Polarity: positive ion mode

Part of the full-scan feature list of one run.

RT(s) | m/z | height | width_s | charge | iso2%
831 | 691.393 | 1.9e1 | 3 | - | -
831 | 483.253 | 2.9e1 | 14 | - | -
831 | 338.272 | 2.0e1 | 5 | - | -
832 | 839.505 | 2.6e1 | 5 | - | -
832 | 284.909 | 1.9e1 | 6 | - | -
834 | 243.883 | 3.6e1 | 13 | - | -
834 | 165.989 | 1.9e1 | 8 | - | -
834 | 100.010 | 1.9e1 | 14 | - | -
837 | 839.491 | 3.3e1 | 11 | - | -
837 | 143.960 | 5.7e1 | 51 | - | -
837 | 633.416 | 4.5e1 | 8 | - | -
837 | 142.990 | 1.9e1 | 12 | - | -
838 | 615.395 | 2.8e1 | 3 | - | -
838 | 186.979 | 3.6e1 | 13 | - | -
839 | 443.253 | 4.1e1 | 5 | - | -
839 | 617.409 | 3.5e1 | 5 | - | -
839 | 550.394 | 1.9e1 | 5 | - | -
840 | 143.963 | 5.5e1 | 4 | - | -
840 | 184.985 | 7.2e1 | 25 | - | -
840 | 223.988 | 1.9e1 | 11 | - | -
841 | 599.415 | 5.8e1 | 8 | - | -
841 | 417.238 | 5.0e1 | 3 | - | -
841 | 617.421 | 4.0e1 | 6 | - | -
841 | 115.964 | 2.7e1 | 9 | - | -
841 | 245.228 | 2.8e1 | 9 | - | -
842 | 140.992 | 3.7e1 | 4 | - | -
843 | 263.234 | 7.8e1 | 8 | - | -
844 | 186.982 | 3.1e1 | 9 | - | -
844 | 457.232 | 3.1e1 | 11 | - | -
844 | 338.279 | 2.0e1 | 3 | - | -
845 | 338.270 | 2.2e1 | 4 | - | -
846 | 374.301 | 6.6e1 | 6 | 1 | -
846 | 182.963 | 3.7e1 | 16 | - | -
846 | 601.413 | 2.0e1 | 4 | - | -
847 | 338.149 | 3.7e1 | 6 | - | -
847 | 610.373 | 2.5e1 | 3 | - | -
847 | 491.173 | 1.9e1 | 6 | - | -
847 | 332.142 | 2.4e1 | 5 | - | -
848 | 243.882 | 3.8e1 | 9 | 1 | -
848 | 457.225 | 2.6e1 | 13 | - | -
848 | 225.041 | 2.2e1 | 5 | - | -
848 | 235.169 | 2.6e1 | 6 | - | -
849 | 336.154 | 6.4e1 | 4 | - | -
849 | 261.218 | 4.5e1 | 3 | - | -
849 | 112.516 | 3.5e1 | 39 | - | -
849 | 839.482 | 2.4e1 | 9 | - | -
849 | 141.987 | 2.3e1 | 5 | - | -
850 | 1045.604 | 6.0e1 | 5 | - | -
850 | 1048.597 | 1.9e1 | 3 | - | -
851 | 1046.622 | 4.2e1 | 5 | - | -
851 | 1047.607 | 3.5e1 | 4 | - | -
851 | 1095.146 | 2.6e1 | 4 | - | -
851 | 741.929 | 3.0e1 | 2 | - | -
852 | 273.082 | 4.9e1 | 4 | - | -
852 | 735.157 | 1.9e1 | 4 | - | -
852 | 336.259 | 4.7e1 | 3 | - | -
852 | 691.401 | 3.2e1 | 9 | - | -
852 | 714.471 | 2.7e1 | 5 | - | -
852 | 726.406 | 2.3e1 | 4 | - | -
853 | 691.413 | 4.1e1 | 8 | - | -
853 | 807.381 | 2.9e1 | 4 | - | -
853 | 811.533 | 2.2e1 | 4 | - | -
853 | 764.380 | 3.8e1 | 9 | - | -
853 | 730.485 | 3.6e1 | 5 | - | -
853 | 489.360 | 2.5e1 | 6 | - | -
853 | 650.396 | 2.1e1 | 4 | - | -
854 | 667.379 | 6.5e1 | 7 | - | -
854 | 627.348 | 4.9e1 | 3 | - | -
854 | 273.074 | 3.7e1 | 4 | - | -
854 | 386.187 | 3.5e1 | 8 | 2 | -
854 | 831.295 | 3.2e1 | 8 | - | -
854 | 433.237 | 8.2e1 | 8 | - | -
854 | 707.397 | 7.6e1 | 6 | 1 | 23
854 | 1443.895 | 4.7e1 | 4 | 1 | 37
854 | 738.417 | 4.5e1 | 3 | 2 | -
854 | 741.910 | 3.4e1 | 5 | - | -
854 | 1094.661 | 2.7e1 | 5 | - | -
854 | 269.174 | 2.6e1 | 9 | - | -
854 | 254.088 | 2.1e1 | 3 | - | -
854 | 726.427 | 1.8e1 | 4 | - | -
855 | 806.386 | 5.2e1 | 9 | 1 | -
855 | 749.412 | 4.5e1 | 5 | - | -
855 | 867.304 | 3.9e1 | 6 | 1 | -
855 | 1095.641 | 3.7e1 | 6 | 2 | -
855 | 661.330 | 2.9e1 | 3 | - | -
855 | 768.885 | 1.9e1 | 3 | - | -
855 | 353.270 | 5.5e1 | 8 | 1 | -
855 | 771.390 | 2.4e1 | 6 | - | -
855 | 770.380 | 2.4e1 | 6 | - | -
855 | 269.171 | 2.2e1 | 5 | - | -
856 | 765.386 | 4.5e1 | 9 | 1 | -
856 | 417.243 | 3.8e1 | 7 | - | -
856 | 817.376 | 2.1e1 | 9 | - | -
856 | 597.391 | 5.6e1 | 4 | - | -
856 | 565.396 | 5.3e1 | 3 | - | -
856 | 317.207 | 4.8e1 | 8 | - | -
856 | 355.282 | 4.1e1 | 7 | - | -
856 | 115.967 | 2.8e1 | 5 | - | -
856 | 245.226 | 2.8e1 | 4 | - | -
856 | 434.248 | 2.7e1 | 7 | - | -
